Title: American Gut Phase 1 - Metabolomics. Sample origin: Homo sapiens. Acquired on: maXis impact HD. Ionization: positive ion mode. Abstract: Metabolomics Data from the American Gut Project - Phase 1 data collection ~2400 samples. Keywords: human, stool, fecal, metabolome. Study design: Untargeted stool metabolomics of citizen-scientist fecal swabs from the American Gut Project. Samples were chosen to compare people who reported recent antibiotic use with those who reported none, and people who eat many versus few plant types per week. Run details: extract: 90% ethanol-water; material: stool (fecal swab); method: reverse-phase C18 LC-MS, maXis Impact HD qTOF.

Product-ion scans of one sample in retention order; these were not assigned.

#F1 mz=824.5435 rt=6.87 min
[255.232,4] [256.236,3] [595.328,2] [820.589,4] [824.543,100]

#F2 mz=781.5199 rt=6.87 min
[779.514,100] [781.521,10]

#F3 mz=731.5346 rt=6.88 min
[89.060,5] [133.086,6] [177.113,3] [255.232,100] [256.236,17] [257.239,1] [377.269,1] [387.315,1] [507.280,2] [713.505,13] [714.508,5] [715.510,1] [731.535,39]

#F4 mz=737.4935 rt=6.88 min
[507.280,1] [735.488,100] [737.494,10]

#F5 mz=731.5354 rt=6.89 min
[89.060,5] [133.086,5] [177.112,3] [255.232,100] [256.236,17] [257.238,2] [377.265,1] [507.280,2] [713.505,7] [714.506,3] [715.508,1] [731.535,21]

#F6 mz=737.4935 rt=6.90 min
[507.278,1] [735.487,100] [737.494,10]

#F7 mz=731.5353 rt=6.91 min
[89.060,6] [133.086,7] [177.112,2] [255.232,100] [256.236,17] [257.238,2] [377.268,2] [507.276,2] [713.505,7] [714.508,2] [731.536,20]

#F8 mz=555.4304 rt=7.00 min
[89.059,3] [133.086,2] [177.110,2] [255.232,100] [256.235,16] [257.237,1] [537.401,17] [538.402,6] [539.405,1] [555.428,8]

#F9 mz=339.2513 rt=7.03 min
[76.039,4] [81.070,7] [86.055,7] [89.055,6] [139.037,3] [168.109,4] [195.007,5] [195.121,4] [212.150,3] [247.229,3] [253.243,4] [265.251,5] [337.175,4] [339.253,100]

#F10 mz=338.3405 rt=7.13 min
[87.040,8] [97.100,7] [119.083,8] [125.063,12] [135.115,7] [137.118,11] [137.138,10] [149.139,13] [164.147,14] [170.157,7] [179.089,9] [182.202,7] [221.889,7] [250.093,8] [257.114,9] [268.266,10] [321.308,11] [338.345,100]

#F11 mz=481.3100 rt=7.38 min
[81.072,3] [87.001,2] [89.060,23] [95.087,2] [97.063,3] [102.074,2] [133.085,27] [134.089,2] [175.101,3] [177.112,8] [221.139,2] [239.240,2] [240.249,3] [283.263,100] [284.267,16] [479.287,2] [479.329,12] [481.308,70]

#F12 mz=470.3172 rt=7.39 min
[84.090,3] [87.044,3] [89.061,6] [90.055,3] [95.087,5] [109.100,4] [133.085,10] [144.077,8] [166.092,7] [175.095,3] [232.135,3] [239.232,11] [283.264,100] [284.266,24] [285.265,3] [327.290,3] [441.292,2] [470.321,10]

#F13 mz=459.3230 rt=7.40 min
[85.099,4] [87.046,4] [89.059,20] [123.118,2] [133.086,24] [134.093,2] [175.098,3] [177.113,5] [221.139,5] [239.235,2] [263.148,2] [265.166,3] [283.263,100] [284.268,14] [285.272,4] [299.067,2] [457.285,4] [457.348,17]

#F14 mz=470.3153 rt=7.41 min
[89.058,5] [95.085,3] [123.117,4] [131.069,3] [133.087,6] [137.132,3] [166.086,5] [177.117,4] [188.104,7] [210.113,3] [239.238,13] [240.240,4] [283.263,100] [284.267,26] [285.274,2] [377.209,2] [467.287,3] [467.534,3]

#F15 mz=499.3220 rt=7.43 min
[85.030,4] [95.088,3] [123.119,4] [133.088,5] [163.148,3] [239.249,7] [261.250,8] [283.264,54] [284.269,7] [321.284,4] [370.776,3] [415.308,3] [438.733,3] [492.326,7] [496.592,3] [497.338,10] [497.376,3] [499.323,100]

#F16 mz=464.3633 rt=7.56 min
[155.074,8] [163.100,9] [188.108,10] [194.049,8] [201.869,7] [203.181,8] [227.179,7] [262.108,8] [283.263,100] [284.261,9] [300.066,13] [309.270,9] [330.176,8] [426.347,7] [427.364,7] [432.256,9] [444.406,8] [460.999,8]

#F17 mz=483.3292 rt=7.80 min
[163.151,1] [479.088,1] [480.564,1] [481.254,2] [481.351,100] [483.329,11]

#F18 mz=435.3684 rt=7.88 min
[98.985,100] [152.079,6] [182.097,4] [182.986,6] [195.121,7] [197.011,7] [199.012,5] [210.101,7] [247.016,4] [251.068,8] [267.181,4] [321.143,4] [375.253,6] [396.724,5] [409.718,5] [410.294,7] [415.316,4] [433.299,16]

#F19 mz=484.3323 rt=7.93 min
[81.068,4] [85.101,3] [89.058,3] [90.064,4] [95.085,4] [109.100,4] [111.115,3] [133.087,12] [144.079,2] [210.121,3] [227.204,3] [267.271,6] [311.296,100] [312.297,17] [313.274,6] [313.309,2] [480.034,2] [481.560,3]

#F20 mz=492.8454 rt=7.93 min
[80.054,3] [85.101,2] [89.060,23] [97.099,3] [107.073,2] [111.118,2] [133.084,19] [177.112,15] [210.130,2] [221.136,3] [255.236,2] [267.269,3] [297.282,8] [311.210,3] [311.294,100] [312.299,28] [366.969,2] [484.331,2]

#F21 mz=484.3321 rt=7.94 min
[85.101,2] [89.061,9] [95.093,3] [117.091,3] [133.087,5] [144.078,4] [151.151,2] [188.106,6] [210.117,3] [267.268,7] [311.294,100] [312.296,21] [313.303,3] [327.212,2] [351.199,2] [421.246,2] [464.402,4] [482.404,2]

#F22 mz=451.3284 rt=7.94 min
[80.063,5] [89.059,28] [98.983,5] [99.118,4] [109.100,4] [117.094,6] [133.087,25] [171.137,4] [177.103,7] [177.120,5] [221.142,6] [227.208,9] [267.263,15] [283.177,4] [283.269,4] [311.297,100] [312.302,13] [448.793,6]

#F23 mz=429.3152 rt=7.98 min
[89.058,29] [95.083,9] [107.068,6] [109.103,7] [117.092,6] [165.154,6] [166.097,7] [171.139,6] [172.136,7] [177.112,8] [193.198,6] [267.270,15] [309.274,6] [311.255,12] [311.297,100] [312.296,22] [426.768,11] [427.303,11]

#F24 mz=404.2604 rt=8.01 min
[89.062,6] [95.086,8] [135.003,7] [146.063,8] [175.050,7] [207.062,6] [219.103,8] [224.010,7] [228.098,7] [277.116,8] [295.196,7] [300.299,7] [311.289,18] [356.880,12] [386.202,6] [402.300,6] [402.400,6] [404.266,100]

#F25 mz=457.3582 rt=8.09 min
[87.045,4] [120.094,4] [123.123,8] [209.186,7] [236.995,5] [239.111,4] [263.177,4] [283.258,6] [311.295,75] [312.291,10] [382.356,4] [387.727,6] [420.138,4] [454.322,14] [454.400,6] [455.322,20] [455.371,6] [457.352,100]

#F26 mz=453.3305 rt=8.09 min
[95.085,42] [98.982,100] [196.999,67] [208.100,48] [240.151,50] [280.296,60] [311.293,96] [313.277,33] [377.341,54] [405.295,46] [410.245,71]

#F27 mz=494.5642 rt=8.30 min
[81.071,2] [98.984,7] [121.100,2] [168.091,3] [263.239,3] [283.165,2] [317.331,3] [326.316,4] [337.308,3] [339.291,3] [422.272,3] [426.215,4] [429.397,2] [473.176,4] [477.393,3] [492.495,5] [492.550,5] [494.566,100]

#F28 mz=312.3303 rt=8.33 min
[88.077,44] [143.095,52] [153.125,38] [161.128,31] [195.176,56] [221.113,35] [230.134,50] [251.005,62] [256.263,46] [270.282,100] [276.870,50] [290.867,35] [293.150,44] [310.308,38]

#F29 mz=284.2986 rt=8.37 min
[81.066,49] [85.102,51] [97.099,100] [149.132,57] [237.055,49] [247.232,53]

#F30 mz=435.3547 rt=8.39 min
[80.974,3] [98.985,100] [116.998,17] [165.040,3] [180.978,3] [182.991,3] [197.006,3] [214.984,6] [217.001,4] [226.131,4] [267.171,12] [352.024,4] [357.222,3] [395.393,4] [417.360,3] [421.355,3] [432.362,4] [433.305,19]

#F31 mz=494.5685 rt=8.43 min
[87.048,3] [89.059,2] [101.058,2] [131.078,2] [146.112,2] [163.087,2] [247.243,2] [249.080,2] [257.223,3] [284.822,2] [285.813,2] [397.932,2] [407.209,2] [435.352,3] [474.309,2] [475.319,3] [485.351,2] [494.567,100]

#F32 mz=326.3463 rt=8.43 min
[194.046,6] [256.260,3] [284.295,57] [285.292,5] [285.943,5] [324.254,4] [326.343,100]

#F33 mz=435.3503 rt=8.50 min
[98.984,100] [100.117,2] [116.994,8] [121.102,3] [155.063,2] [173.137,4] [177.091,2] [179.004,2] [197.004,3] [210.993,2] [214.007,3] [214.979,2] [227.200,3] [267.172,3] [317.118,3] [418.194,3] [433.300,11] [433.368,4]

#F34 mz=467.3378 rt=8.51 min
[119.087,21] [126.023,57] [127.150,21] [133.083,34] [133.102,17] [135.119,43] [147.115,37] [149.136,23] [187.151,37] [214.253,21] [217.194,26] [260.216,22] [300.059,33] [308.087,25] [339.347,17] [341.280,17] [449.105,17] [467.337,100]

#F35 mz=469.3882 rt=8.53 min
[112.122,2] [126.022,5] [140.146,1] [171.137,2] [239.144,1] [271.319,1] [450.424,1] [451.426,2] [461.956,1] [466.302,5] [466.383,2] [466.535,28] [466.880,2] [467.296,6] [467.334,13] [467.498,8] [467.539,9] [469.385,100]

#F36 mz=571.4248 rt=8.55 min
[81.032,25] [86.061,6] [87.045,7] [89.058,6] [101.096,5] [115.111,13] [117.091,10] [118.094,6] [173.153,14] [175.134,8] [185.137,8] [214.156,9] [231.195,6] [243.172,7] [568.555,7] [569.330,8] [569.404,100] [571.417,21]

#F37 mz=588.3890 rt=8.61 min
[89.061,8] [117.092,15] [151.155,7] [175.132,13] [183.173,8] [227.165,6] [227.200,100] [228.209,8] [279.693,6] [291.225,8] [310.308,8] [311.301,9] [558.007,12] [585.432,43] [585.883,6] [585.918,9] [586.436,24] [588.382,57]

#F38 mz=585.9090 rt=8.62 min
[117.091,17] [171.118,5] [177.161,6] [204.154,5] [227.201,100] [228.203,11] [233.177,6] [257.152,6] [311.300,5] [325.315,5] [406.382,5] [558.021,5] [566.419,6] [569.415,5] [582.877,7] [583.475,7] [584.387,6] [585.907,9]

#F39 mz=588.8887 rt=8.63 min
[85.102,6] [101.095,6] [109.102,5] [117.090,15] [133.087,9] [135.116,7] [173.153,11] [175.133,10] [227.200,100] [228.208,13] [233.176,9] [310.311,9] [585.438,5] [585.918,17] [586.052,7] [586.408,17] [586.921,13] [588.887,50]

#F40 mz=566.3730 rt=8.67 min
[117.055,6] [117.086,5] [119.084,5] [135.118,7] [139.115,5] [163.151,6] [175.131,5] [227.201,29] [228.202,11] [247.244,9] [265.255,28] [266.262,8] [282.276,6] [283.260,42] [310.311,17] [563.896,5] [564.396,9] [566.375,100]

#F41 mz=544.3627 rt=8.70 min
[81.074,4] [95.084,5] [108.085,5] [117.090,7] [171.147,4] [186.122,5] [192.971,4] [227.200,35] [228.198,4] [251.183,5] [303.272,4] [379.132,4] [541.348,6] [541.408,7] [541.873,8] [542.227,4] [542.489,4] [544.361,100]

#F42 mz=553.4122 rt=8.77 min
[113.097,5] [118.081,3] [160.073,4] [215.162,3] [233.171,3] [270.278,4] [282.280,6] [289.271,3] [295.283,4] [296.258,3] [312.302,5] [339.327,4] [357.212,4] [473.360,4] [533.449,3] [551.408,6] [551.464,4] [553.409,100]

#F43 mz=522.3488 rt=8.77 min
[81.072,60] [83.087,43] [117.092,34] [183.171,55] [223.066,37] [227.195,100] [263.166,38] [301.684,40] [395.994,36] [421.163,37] [443.233,37] [507.442,36] [519.321,39] [519.580,40] [520.211,36] [520.419,38] [520.586,56] [522.345,91]

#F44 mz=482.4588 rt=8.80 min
[112.084,4] [125.060,5] [229.208,5] [252.273,6] [254.281,4] [264.269,100] [265.272,21] [282.283,4] [313.269,5] [434.445,7] [446.441,7] [447.436,5] [457.458,4] [464.278,4] [464.454,42] [465.453,10] [466.450,5] [480.548,14]

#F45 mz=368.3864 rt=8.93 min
[100.073,33] [137.135,45] [157.118,43] [184.160,50] [189.163,40] [200.199,36] [214.132,40] [256.264,41] [268.985,38] [284.298,76] [296.070,38] [309.173,38] [339.735,60] [351.370,53] [354.779,41] [366.380,100]

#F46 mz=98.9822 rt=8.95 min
[80.974,4] [98.984,100]

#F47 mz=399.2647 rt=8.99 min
[83.084,9] [101.095,17] [102.091,5] [133.099,3] [137.129,4] [171.093,4] [184.064,4] [184.890,5] [190.906,4] [199.037,3] [199.073,64] [200.078,6] [212.924,4] [262.255,3] [299.161,100] [300.162,17] [379.314,3] [397.360,7]

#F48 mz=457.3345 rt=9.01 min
[115.075,7] [159.105,10] [171.018,6] [187.147,6] [221.136,7] [270.236,9] [282.182,5] [291.820,6] [337.208,5] [353.189,8] [353.225,7] [438.119,8] [454.416,5] [455.331,12] [455.429,5] [457.341,100]

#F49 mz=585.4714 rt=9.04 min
[89.061,6] [107.091,6] [209.124,6] [264.261,12] [265.271,9] [284.290,8] [328.357,6] [380.244,8] [380.746,6] [445.657,6] [548.511,8] [549.541,8] [566.549,15] [567.561,10] [582.587,7] [583.376,7] [583.456,6] [585.470,100]

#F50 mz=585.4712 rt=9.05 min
[224.209,4] [227.205,5] [233.174,7] [244.157,4] [247.832,11] [264.273,7] [371.235,6] [430.301,5] [548.535,5] [566.475,5] [566.551,5] [567.544,5] [582.369,6] [582.400,6] [582.449,5] [582.589,5] [583.408,9] [585.471,100]

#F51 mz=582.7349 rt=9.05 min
[133.087,61] [175.134,63] [186.124,40] [227.203,100] [233.176,47] [255.229,71] [256.231,37] [282.286,46] [309.326,29] [310.309,33] [312.294,54] [380.248,31] [548.527,34] [562.553,36] [580.386,46] [580.503,39] [580.575,67] [580.892,51]

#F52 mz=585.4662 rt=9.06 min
[87.042,8] [117.095,10] [135.115,7] [175.136,6] [183.153,6] [253.191,6] [254.295,9] [284.294,12] [389.250,7] [419.137,6] [548.493,9] [564.580,6] [566.561,14] [567.582,10] [582.366,23] [582.867,9] [583.458,10] [585.468,100]

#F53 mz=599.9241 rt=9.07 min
[87.042,41] [95.088,20] [133.081,16] [165.096,16] [203.127,25] [227.207,21] [228.198,27] [231.199,18] [254.961,21] [255.178,17] [255.232,100] [256.233,25] [309.284,16] [501.247,17] [597.432,21] [597.475,21] [597.524,30] [598.268,18]

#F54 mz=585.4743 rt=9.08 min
[81.029,9] [81.072,5] [111.119,5] [137.043,5] [157.114,5] [201.091,5] [233.178,11] [264.270,6] [266.281,8] [273.183,7] [400.767,5] [566.485,6] [566.543,7] [582.368,16] [582.502,5] [582.536,7] [583.454,8] [585.469,100]

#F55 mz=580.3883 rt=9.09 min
[81.031,7] [117.090,8] [175.131,7] [199.167,5] [227.200,17] [244.172,6] [255.235,15] [280.263,8] [282.283,6] [296.267,7] [299.304,6] [310.303,8] [312.290,5] [338.307,11] [389.239,5] [577.386,11] [578.408,6] [580.387,100]

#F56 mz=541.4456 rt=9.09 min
[87.045,16] [253.263,7] [256.267,7] [257.228,8] [282.294,15] [283.289,9] [299.316,9] [301.061,6] [311.311,6] [419.397,6] [509.119,8] [520.543,5] [524.500,11] [538.408,5] [538.473,6] [538.530,11] [539.422,8] [541.444,100]

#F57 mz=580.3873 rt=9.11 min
[117.091,22] [175.130,11] [186.127,8] [211.209,9] [215.151,8] [256.237,14] [282.282,18] [283.262,8] [295.272,8] [312.817,8] [324.293,15] [327.338,8] [338.306,11] [351.245,11] [563.484,13] [564.570,8] [578.416,15] [580.395,100]

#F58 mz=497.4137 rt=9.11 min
[87.046,4] [98.985,39] [99.983,3] [203.125,3] [242.180,4] [267.174,7] [268.172,3] [269.170,2] [373.255,3] [435.362,4] [436.383,4] [457.347,3] [494.474,5] [494.565,100] [494.706,3] [495.430,3] [495.568,50] [497.418,27]

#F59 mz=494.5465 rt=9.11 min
[98.984,100] [99.078,7] [155.006,8] [171.131,8] [199.133,7] [242.281,19] [267.170,18] [268.190,13] [268.261,8] [270.314,11] [283.264,7] [435.354,20] [436.358,16] [453.191,12] [457.350,14] [459.286,8] [473.453,9] [478.887,8]

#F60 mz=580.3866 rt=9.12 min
[177.116,8] [205.107,13] [227.200,22] [233.177,12] [255.154,9] [255.236,10] [277.217,9] [280.262,13] [281.291,10] [283.265,8] [310.306,19] [312.285,9] [313.202,8] [324.287,9] [563.557,17] [577.409,18] [578.395,11] [580.391,100]
